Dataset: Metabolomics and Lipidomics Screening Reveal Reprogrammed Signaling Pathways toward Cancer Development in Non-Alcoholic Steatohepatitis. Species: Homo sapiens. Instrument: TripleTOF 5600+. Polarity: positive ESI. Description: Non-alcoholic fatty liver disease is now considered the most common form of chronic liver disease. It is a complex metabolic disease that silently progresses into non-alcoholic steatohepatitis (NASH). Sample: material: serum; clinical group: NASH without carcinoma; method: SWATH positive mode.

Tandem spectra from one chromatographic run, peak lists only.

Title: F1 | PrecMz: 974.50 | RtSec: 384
# m/z	相対強度
281.009	68
549.053	40
740.932	35
952.477	51
957.127	34
957.498	52
957.811	100
958.161	61
958.498	64
970.161	50
971.149	43
971.493	39
971.828	72
972.152	35

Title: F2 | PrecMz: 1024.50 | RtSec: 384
# m/z	相対強度
281.010	100
978.447	58
1001.164	73
1002.174	66
1004.965	66
1005.139	95
1010.467	63
1011.856	59
1012.928	59
1015.445	45
1021.096	59
1021.467	44
1022.511	60
1022.916	52

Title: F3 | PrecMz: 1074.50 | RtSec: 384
# m/z	相対強度
265.040	64
281.012	100
565.038	26
717.205	35
1056.429	54
1057.051	96
1057.560	67
1058.056	24
1058.565	82
1059.381	24
1063.044	36
1064.816	24
1069.902	60
1072.000	24

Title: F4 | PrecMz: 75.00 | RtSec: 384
# m/z	相対強度
53.002	9
55.054	6
59.048	100
60.047	9
61.035	13
69.045	11

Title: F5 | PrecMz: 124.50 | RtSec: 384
# m/z	相対強度
58.066	30
59.050	26
59.074	10
65.039	7
72.081	7
73.067	13
86.096	8
90.051	8
91.053	17
104.107	7
117.058	21
118.087	100
119.089	12
121.027	8

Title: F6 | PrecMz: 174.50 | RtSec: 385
# m/z	相対強度
91.053	18
115.054	42
116.058	13
117.060	26
118.066	100
119.069	14
120.081	7
127.054	7
142.066	21
143.073	53
144.081	43
146.061	97
147.064	14
170.061	21

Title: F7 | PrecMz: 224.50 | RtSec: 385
# m/z	相対強度
115.054	20
117.059	22
118.065	87
130.065	17
132.080	28
142.066	17
143.072	34
144.080	43
146.059	100
147.062	20
159.091	24
170.061	18
188.070	59
189.074	30

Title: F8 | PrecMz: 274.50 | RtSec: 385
# m/z	相対強度
104.108	10
121.028	4
149.023	100
150.026	13
205.089	9
239.152	5
253.131	4
258.111	17
261.131	8
265.038	19

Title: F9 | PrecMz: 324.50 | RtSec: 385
# m/z	相対強度
188.072	20
197.928	29
205.098	26
243.045	19
249.062	56
263.157	26
265.034	100
267.053	22
281.007	28
301.142	26
303.131	27
305.069	32
313.190	18
319.114	35

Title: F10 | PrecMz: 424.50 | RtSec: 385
# m/z	相対強度
146.060	18
159.092	4
188.070	99
189.073	21
205.097	100
206.101	18
207.032	5
227.079	47
228.085	6
243.052	11
249.060	7
265.035	11
281.010	6

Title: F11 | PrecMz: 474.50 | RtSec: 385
# m/z	相対強度
147.066	24
207.035	24
221.083	33
249.063	100
265.036	98
281.013	47
341.021	85
342.018	36
369.122	25
429.090	60
431.087	21
445.121	63
446.125	30
447.120	21

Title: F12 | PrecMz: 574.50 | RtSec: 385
# m/z	相対強度
147.064	12
188.072	17
205.097	20
212.110	13
221.085	27
249.064	23
265.038	67
281.010	100
283.021	20
296.099	14
551.071	14
551.206	14
565.048	22
568.765	22

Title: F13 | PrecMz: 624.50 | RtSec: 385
# m/z	相対強度
221.086	24
265.034	26
267.000	12
281.015	25
355.068	70
356.075	20
357.070	20
565.019	8
609.249	8
610.180	100
611.184	81
612.182	55
613.173	26
614.180	9

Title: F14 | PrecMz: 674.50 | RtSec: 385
# m/z	相対強度
249.062	74
265.036	62
281.011	86
341.019	61
355.070	35
429.092	63
430.096	48
431.092	45
447.138	31
469.117	35
475.137	44
491.114	100
565.031	27
663.281	29

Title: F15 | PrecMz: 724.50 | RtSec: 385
# m/z	相対強度
265.033	25
281.013	22
507.090	17
701.210	23
705.034	24
705.367	45
705.700	26
717.399	26
718.705	90
718.873	21
719.036	100
719.377	76
719.708	29
720.047	26

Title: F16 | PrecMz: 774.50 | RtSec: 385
# m/z	相対強度
265.037	45
281.010	100
752.363	58
758.223	83
758.334	55
759.224	41
759.385	59
760.157	49
761.719	56
763.379	41
767.047	47
769.390	80
770.417	70
772.354	47

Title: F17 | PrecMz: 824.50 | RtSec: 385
# m/z	相対強度
243.058	31
265.034	50
281.012	100
549.075	27
583.022	36
701.208	25
804.413	58
804.749	32
807.338	30
813.295	39
816.365	28
816.863	28
819.034	25
819.337	28

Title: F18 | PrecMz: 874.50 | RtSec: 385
# m/z	相対強度
281.008	100
717.178	84
733.147	49
840.889	48
851.760	40
853.080	48
853.395	75
858.421	37
862.073	48
864.813	38
864.974	43
866.421	54
871.087	43
872.432	51

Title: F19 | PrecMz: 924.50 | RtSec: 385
# m/z	相対強度
243.057	44
265.036	32
281.008	100
901.123	83
901.443	33
901.794	33
906.294	44
907.045	29
907.551	33
913.393	29
916.108	29
917.808	44
922.009	66
922.984	70

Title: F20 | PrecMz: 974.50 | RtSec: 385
# m/z	相対強度
281.008	60
581.031	38
951.478	35
955.834	43
957.486	98
957.816	100
958.154	41
958.497	55
965.145	57
970.965	36
971.171	54
971.499	75
971.819	90
972.171	74

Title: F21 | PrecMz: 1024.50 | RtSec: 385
# m/z	相対強度
281.013	89
1002.290	62
1003.941	48
1005.162	65
1005.861	59
1009.461	57
1009.945	80
1010.488	59
1010.980	59
1011.495	100
1012.185	49
1012.533	46
1012.839	64
1019.216	54

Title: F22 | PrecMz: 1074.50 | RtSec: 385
# m/z	相対強度
281.013	78
696.948	21
1038.437	24
1057.062	100
1057.555	58
1058.057	58
1058.553	37
1063.832	26
1065.882	56
1069.071	26
1069.764	26
1070.064	42
1070.568	37
1071.155	98

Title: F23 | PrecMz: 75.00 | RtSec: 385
# m/z	相対強度
53.004	6
56.050	6
59.051	100
60.047	14
61.040	7
69.045	9

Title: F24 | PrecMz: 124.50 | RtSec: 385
# m/z	相対強度
58.066	67
59.050	33
59.072	17
65.039	20
70.065	11
77.039	10
79.055	10
90.052	8
91.056	33
115.056	19
117.059	27
118.066	34
118.088	100
121.032	11

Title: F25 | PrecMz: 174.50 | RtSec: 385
# m/z	相対強度
91.054	11
115.054	38
116.057	12
117.060	20
118.065	92
119.068	14
142.065	15
143.072	46
144.080	39
145.082	9
146.060	100
147.063	16
149.021	8
170.060	20

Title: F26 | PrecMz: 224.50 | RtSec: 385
# m/z	相対強度
115.056	24
117.060	25
118.067	69
130.067	16
132.083	26
142.067	18
143.075	32
144.083	42
146.061	100
147.065	48
159.094	21
170.062	17
188.072	61
189.076	33

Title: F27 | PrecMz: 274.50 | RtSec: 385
# m/z	相対強度
104.108	11
121.031	4
149.025	100
150.028	12
205.089	8
258.111	14
261.135	6
265.038	14

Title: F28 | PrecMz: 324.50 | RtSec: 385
# m/z	相対強度
121.105	27
146.062	23
188.071	42
197.929	40
243.054	26
249.062	94
265.034	100
266.043	27
281.010	34
301.144	24
305.068	34
316.208	25
318.193	27
319.130	25

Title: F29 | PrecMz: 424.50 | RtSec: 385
# m/z	相対強度
146.059	17
188.071	100
189.073	16
205.097	87
206.098	13
207.030	4
227.078	36
228.080	5
243.053	8
249.058	7
265.035	8
281.012	8
413.155	4

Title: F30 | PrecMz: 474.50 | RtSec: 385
# m/z	相対強度
147.067	26
205.097	18
207.031	28
221.088	26
249.062	92
250.068	18
265.037	100
281.012	33
341.019	74
342.019	30
343.017	18
429.091	41
430.092	19
445.122	37

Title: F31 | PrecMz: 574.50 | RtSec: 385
# m/z	相対強度
205.097	27
221.090	18
249.065	16
257.232	13
265.037	37
281.011	100
282.018	14
283.010	17
551.039	27
561.285	14
564.220	19
565.034	18
565.307	13
568.219	27

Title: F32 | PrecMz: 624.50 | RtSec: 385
# m/z	相対強度
221.084	34
249.062	18
265.035	33
267.000	24
281.009	50
281.046	15
355.067	94
356.076	36
357.069	17
371.094	14
610.185	100
611.185	58
612.176	51
613.186	32

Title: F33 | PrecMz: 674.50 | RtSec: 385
# m/z	相対強度
221.085	23
265.035	44
281.009	100
341.018	53
355.071	26
429.090	96
430.083	52
475.134	65
565.045	33
567.021	39
653.715	25
656.286	47
661.821	24
664.980	27

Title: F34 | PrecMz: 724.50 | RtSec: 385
# m/z	相対強度
265.034	39
281.013	42
283.010	20
701.230	36
703.083	25
705.025	21
705.371	38
705.703	31
718.385	23
718.711	100
719.047	79
719.384	73
719.715	29
720.392	25

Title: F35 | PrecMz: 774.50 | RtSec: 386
# m/z	相対強度
281.011	72
752.360	32
756.883	33
758.022	33
758.227	100
758.341	82
759.220	35
760.036	42
760.259	44
761.349	38
767.029	38
769.381	69
769.704	53
770.394	68

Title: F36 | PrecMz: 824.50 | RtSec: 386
# m/z	相対強度
243.056	20
265.037	47
281.010	100
565.039	30
804.421	44
804.745	30
807.076	26
807.368	23
809.398	23
812.089	33
815.820	26
816.383	40
818.897	22
820.959	26

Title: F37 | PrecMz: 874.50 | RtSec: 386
# m/z	相対強度
265.039	35
281.008	100
565.040	49
567.044	51
581.024	54
718.211	47
736.195	49
851.421	53
852.411	43
852.734	39
858.818	38
862.438	58
866.412	37
870.924	53

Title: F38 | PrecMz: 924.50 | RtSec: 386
# m/z	相対強度
281.007	82
900.869	86
901.117	60
901.446	100
907.390	38
908.390	37
908.785	75
912.934	46
914.439	37
916.713	39
917.227	43
919.983	39
922.016	60
922.371	47

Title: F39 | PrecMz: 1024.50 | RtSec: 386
# m/z	相対強度
281.012	100
1001.517	81
1005.485	74
1005.852	66
1006.192	59
1006.497	73
1010.515	81
1012.091	81
1014.766	66
1015.477	67
1018.462	63
1018.982	56
1019.465	74
1021.625	67

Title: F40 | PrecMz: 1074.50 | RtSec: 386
# m/z	相対強度
265.039	22
281.013	48
1051.281	27
1054.695	35
1055.818	26
1055.947	35
1057.055	100
1057.567	65
1058.078	27
1062.165	31
1067.778	22
1068.074	22
1069.034	27
1071.885	36

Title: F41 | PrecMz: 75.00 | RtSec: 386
# m/z	相対強度
52.029	8
53.002	6
57.037	6
58.063	4
59.050	100
60.050	8
61.039	22
69.044	9
70.062	8

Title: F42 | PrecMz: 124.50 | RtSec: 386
# m/z	相対強度
58.064	54
59.049	17
59.072	21
61.027	8
65.037	14
70.065	12
72.080	11
77.038	7
84.041	9
91.054	19
115.054	9
117.059	16
118.086	100
121.031	8

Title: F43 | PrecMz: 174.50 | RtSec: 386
# m/z	相対強度
91.053	17
115.054	36
116.058	14
117.057	29
118.065	100
119.068	16
120.079	7
142.064	19
143.072	47
144.080	33
146.060	98
147.063	16
163.042	7
170.060	15

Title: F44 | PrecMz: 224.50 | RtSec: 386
# m/z	相対強度
115.056	21
117.060	22
118.066	92
132.082	26
142.067	18
143.074	33
144.081	44
146.060	100
147.063	25
159.092	25
170.061	18
188.070	67
189.073	28
205.097	14

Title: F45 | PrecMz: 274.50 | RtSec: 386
# m/z	相対強度
86.098	4
104.109	10
121.028	8
125.001	6
149.024	100
150.027	14
184.074	4
205.086	7
239.149	7
258.111	15
261.138	7
265.034	17

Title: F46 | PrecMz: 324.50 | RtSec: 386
# m/z	相対強度
188.073	23
197.926	25
229.105	17
249.060	75
265.036	100
266.031	27
267.044	17
281.015	28
301.143	33
305.062	45
305.107	20
309.163	19
316.206	25
318.119	17

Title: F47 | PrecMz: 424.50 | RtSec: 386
# m/z	相対強度
146.060	12
185.117	38
188.072	100
189.075	13
205.098	90
206.101	14
227.079	38
228.083	6
243.050	7
249.063	6
265.036	11
281.013	12
315.252	10
341.016	6

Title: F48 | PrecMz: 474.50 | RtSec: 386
# m/z	相対強度
221.090	24
249.064	65
265.036	64
281.012	26
295.106	30
341.019	61
369.126	33
429.094	56
430.095	20
431.089	26
445.126	100
446.127	50
447.122	37
462.149	25

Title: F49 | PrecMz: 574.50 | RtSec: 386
# m/z	相対強度
147.074	12
188.070	21
205.096	31
221.086	19
249.063	37
250.067	12
265.033	51
281.007	100
283.006	28
551.221	14
559.291	14
562.249	16
563.324	13
565.045	40

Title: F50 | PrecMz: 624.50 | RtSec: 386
# m/z	相対強度
221.086	22
265.032	28
266.997	25
281.005	29
281.046	20
355.068	78
356.072	30
357.064	14
400.983	12
415.040	14
610.183	100
611.184	55
612.184	42
613.186	17

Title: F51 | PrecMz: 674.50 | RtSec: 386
# m/z	相対強度
265.041	87
281.008	100
341.020	43
355.069	38
429.093	80
430.091	38
431.091	35
475.138	43
491.109	76
492.090	37
565.036	43
662.339	37
662.668	50
665.357	33

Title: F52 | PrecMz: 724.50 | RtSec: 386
# m/z	相対強度
265.038	24
281.014	42
701.207	33
705.043	46
705.376	34
706.046	23
711.143	21
717.384	28
718.385	40
718.717	100
718.902	27
719.049	86
719.375	40
719.720	41

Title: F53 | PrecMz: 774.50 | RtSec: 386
# m/z	相対強度
243.053	53
281.011	88
718.179	41
752.348	49
756.884	42
758.221	83
758.877	34
759.230	100
760.054	38
760.214	85
762.061	47
764.960	47
769.392	49
770.375	51

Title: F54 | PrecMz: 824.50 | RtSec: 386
# m/z	相対強度
243.052	39
265.031	27
281.006	100
565.031	35
717.148	27
802.404	25
804.414	29
804.755	48
805.404	57
807.352	37
809.058	40
812.065	29
815.427	29
819.066	26

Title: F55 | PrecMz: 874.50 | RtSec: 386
# m/z	相対強度
281.007	100
549.037	44
851.077	94
851.376	66
858.072	69
858.410	49
858.739	42
860.414	58
861.011	89
862.424	75
863.361	50
865.398	42
868.387	53
870.820	44

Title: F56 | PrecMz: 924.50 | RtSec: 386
# m/z	相対強度
281.012	100
901.455	89
905.872	44
906.462	76
906.992	45
907.278	53
909.275	45
913.799	78
916.955	65
918.967	45
919.394	50
920.491	76
920.895	62
922.025	54

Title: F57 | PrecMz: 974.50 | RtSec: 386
# m/z	相対強度
281.013	40
953.448	32
955.437	38
957.478	55
957.821	81
958.166	100
958.500	96
960.013	37
965.112	47
970.851	34
971.161	72
971.495	72
971.828	51
972.504	57

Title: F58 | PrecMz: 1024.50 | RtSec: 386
# m/z	相対強度
281.008	86
1000.520	68
1002.303	81
1003.980	81
1006.529	54
1009.975	63
1011.095	99
1011.535	54
1011.858	91
1012.179	100
1013.473	63
1015.471	73
1019.889	73
1022.447	69

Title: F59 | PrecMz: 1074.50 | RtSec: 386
# m/z	相対強度
281.007	65
1051.780	64
1052.393	58
1052.646	51
1053.466	48
1054.452	51
1054.899	52
1055.557	48
1057.057	100
1057.548	77
1058.051	58
1059.252	58
1060.106	51
1072.923	52

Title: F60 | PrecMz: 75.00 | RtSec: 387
# m/z	相対強度
53.002	16
55.053	6
58.030	6
59.049	100
60.048	9
61.033	20
65.039	11
69.043	13
72.080	7

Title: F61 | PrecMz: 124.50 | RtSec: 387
# m/z	相対強度
58.066	42
59.049	17
59.072	13
65.040	9
70.065	8
72.080	8
73.065	9
77.039	9
86.097	10
91.055	10
115.054	10
117.060	21
118.085	100
121.033	10

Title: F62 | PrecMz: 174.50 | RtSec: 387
# m/z	相対強度
91.053	18
115.055	44
116.058	13
117.059	25
118.066	100
119.069	13
120.080	10
130.064	9
142.065	22
143.073	45
144.080	36
146.059	95
147.063	16
170.060	19

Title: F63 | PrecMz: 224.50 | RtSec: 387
# m/z	相対強度
115.056	19
117.060	23
118.066	81
130.067	18
132.082	24
142.067	15
143.074	34
144.081	45
146.061	100
147.064	25
159.093	23
170.061	18
188.072	67
189.076	28

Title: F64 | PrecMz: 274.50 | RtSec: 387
# m/z	相対強度
86.097	6
104.108	13
125.000	8
132.104	4
149.025	100
150.026	9
205.088	8
221.021	4
258.113	16
261.139	8
265.036	13

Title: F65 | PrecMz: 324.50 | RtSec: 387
# m/z	相対強度
197.929	28
199.166	24
203.055	35
227.079	44
243.046	37
249.063	58
265.039	100
266.042	25
267.040	25
281.008	31
301.145	45
313.188	32
318.120	29
319.107	42

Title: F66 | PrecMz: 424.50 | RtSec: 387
# m/z	相対強度
146.061	12
188.072	100
189.075	15
205.099	92
206.103	16
207.034	6
221.085	6
227.081	45
228.085	7
243.055	6
249.063	11
265.039	12
281.013	13
413.165	7

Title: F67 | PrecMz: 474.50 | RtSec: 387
# m/z	相対強度
147.065	28
205.098	32
207.033	26
221.086	47
249.061	100
265.035	65
281.010	28
281.049	26
341.019	89
429.091	50
445.113	77
446.118	53
447.118	33
462.148	27

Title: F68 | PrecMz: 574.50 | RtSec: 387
# m/z	相対強度
205.098	15
221.086	14
249.063	18
265.034	39
281.010	100
369.127	13
375.119	15
552.205	18
557.104	18
558.266	18
561.246	14
562.257	13
565.050	25
568.778	23

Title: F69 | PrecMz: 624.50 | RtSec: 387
# m/z	相対強度
221.083	21
249.065	6
265.037	18
281.010	14
281.046	12
355.071	70
356.072	29
357.072	10
607.207	12
610.191	100
611.191	61
612.190	39
613.185	23
614.183	20

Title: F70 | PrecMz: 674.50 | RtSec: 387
# m/z	相対強度
243.057	31
249.066	49
265.039	69
281.009	100
341.021	58
355.071	41
429.095	99
430.098	45
431.098	56
485.101	34
567.037	26
656.340	42
662.337	49
664.992	37

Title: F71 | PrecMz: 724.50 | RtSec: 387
# m/z	相対強度
265.038	43
281.011	65
310.179	26
438.245	36
494.305	23
705.024	37
713.901	27
717.164	32
717.380	49
718.370	42
718.716	78
719.038	100
719.379	80
719.701	43

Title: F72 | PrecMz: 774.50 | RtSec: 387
# m/z	相対強度
243.049	42
265.036	42
281.007	100
750.407	35
752.354	49
752.700	52
758.220	87
759.028	53
759.227	67
760.218	78
761.418	44
763.383	67
769.393	78
771.378	35

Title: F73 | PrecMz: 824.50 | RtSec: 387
# m/z	相対強度
265.038	37
281.011	100
554.045	40
733.171	38
800.900	60
802.431	48
804.420	56
804.723	40
804.759	64
809.852	56
811.385	40
812.083	36
813.119	56
817.741	40

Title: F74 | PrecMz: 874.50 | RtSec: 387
# m/z	相対強度
265.032	69
281.011	100
735.149	36
769.395	37
851.078	66
851.449	48
854.444	57
860.397	88
863.398	42
867.378	44
868.776	42
868.828	47
869.903	78
872.729	58

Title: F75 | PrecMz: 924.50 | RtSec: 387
# m/z	相対強度
281.012	70
715.135	40
733.161	41
901.455	94
908.278	45
908.805	60
911.172	54
912.117	51
915.457	100
916.403	51
919.444	40
922.074	75
922.596	51
922.734	51

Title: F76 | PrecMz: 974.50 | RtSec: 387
# m/z	相対強度
281.010	77
957.485	64
957.816	100
958.160	40
958.498	40
963.007	31
964.550	34
965.498	62
968.482	52
971.152	69
971.488	75
971.831	47
972.171	40
972.520	31

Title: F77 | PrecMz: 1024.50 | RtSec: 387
# m/z	相対強度
281.009	100
1001.395	38
1002.844	37
1006.026	43
1008.469	38
1010.807	32
1011.869	73
1012.502	59
1017.431	75
1019.163	43
1019.421	38
1019.874	48
1020.437	43
1020.920	49

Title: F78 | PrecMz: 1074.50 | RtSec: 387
# m/z	相対強度
281.011	64
1052.501	41
1056.538	44
1056.634	64
1057.041	74
1057.910	100
1058.537	35
1059.290	76
1062.592	35
1063.827	35
1064.361	53
1064.614	92
1065.974	36
1068.751	86

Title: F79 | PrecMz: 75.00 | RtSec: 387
# m/z	相対強度
53.002	13
55.052	6
59.049	100
60.048	13
61.035	13
63.020	5
69.043	11
70.063	5

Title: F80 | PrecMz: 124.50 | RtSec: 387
# m/z	相対強度
55.055	11
58.066	83
59.050	40
59.073	25
65.039	23
70.067	11
73.066	18
91.056	22
114.095	12
117.060	30
118.066	32
118.088	100
119.088	15
121.028	18

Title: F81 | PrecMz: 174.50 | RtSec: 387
# m/z	相対強度
91.055	22
115.056	39
116.058	13
117.060	18
118.067	100
119.069	12
120.082	9
142.068	17
143.075	48
144.081	33
146.062	94
147.065	13
149.024	7
170.061	13

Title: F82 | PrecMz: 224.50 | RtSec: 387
# m/z	相対強度
115.054	19
117.059	19
118.066	74
130.065	16
132.082	22
142.066	15
143.073	26
144.081	37
146.061	100
147.063	18
159.092	19
170.060	14
188.072	63
189.075	22

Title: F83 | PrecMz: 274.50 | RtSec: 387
# m/z	相対強度
86.097	5
104.108	7
125.001	5
132.103	7
149.025	100
150.028	11
205.091	7
244.118	5
258.113	14
261.142	15
265.034	7

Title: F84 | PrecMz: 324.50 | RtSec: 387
# m/z	相対強度
98.983	24
112.894	20
144.079	16
153.013	21
174.987	19
188.070	24
197.926	38
249.057	47
265.031	100
267.027	16
281.001	21
301.141	34
305.060	22
321.113	18

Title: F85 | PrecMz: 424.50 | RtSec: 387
# m/z	相対強度
146.061	17
188.072	95
189.075	11
205.098	100
206.101	12
221.086	6
227.079	44
243.054	6
249.062	11
265.037	10
281.009	12
295.104	6
405.111	5
413.157	7

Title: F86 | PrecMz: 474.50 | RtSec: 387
# m/z	相対強度
207.031	30
221.084	53
249.060	80
265.036	85
281.008	41
296.099	33
341.016	99
342.021	31
343.022	29
369.122	40
429.086	78
445.119	100
446.117	42
462.152	35

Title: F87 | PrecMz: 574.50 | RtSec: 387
# m/z	相対強度
205.098	27
221.084	18
223.084	18
249.065	26
265.036	56
281.013	100
407.982	21
533.105	24
551.210	20
551.750	16
553.257	16
557.090	16
565.065	45
568.197	29

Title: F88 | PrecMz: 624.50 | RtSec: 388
# m/z	相対強度
221.086	9
267.002	7
281.016	11
281.052	7
355.068	31
356.064	16
606.763	6
610.186	100
611.187	58
612.180	53
613.189	29
613.343	6
614.179	16
622.991	6

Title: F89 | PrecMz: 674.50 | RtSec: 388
# m/z	相対強度
265.034	84
267.010	44
281.015	100
282.006	43
341.018	91
342.020	57
355.068	56
357.072	64
429.087	78
431.094	59
491.119	63
663.351	46
668.244	66
672.264	87

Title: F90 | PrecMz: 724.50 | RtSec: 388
# m/z	相対強度
265.037	24
281.009	53
438.242	24
494.312	24
705.371	45
706.035	28
713.305	21
717.364	71
718.332	42
718.705	100
719.051	94
719.379	71
719.727	35
720.367	33

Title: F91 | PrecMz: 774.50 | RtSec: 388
# m/z	相対強度
265.039	52
281.010	100
752.366	42
752.689	54
753.023	56
758.217	44
761.211	39
761.421	63
762.399	38
764.336	42
765.689	36
767.662	34
769.374	33
770.399	42
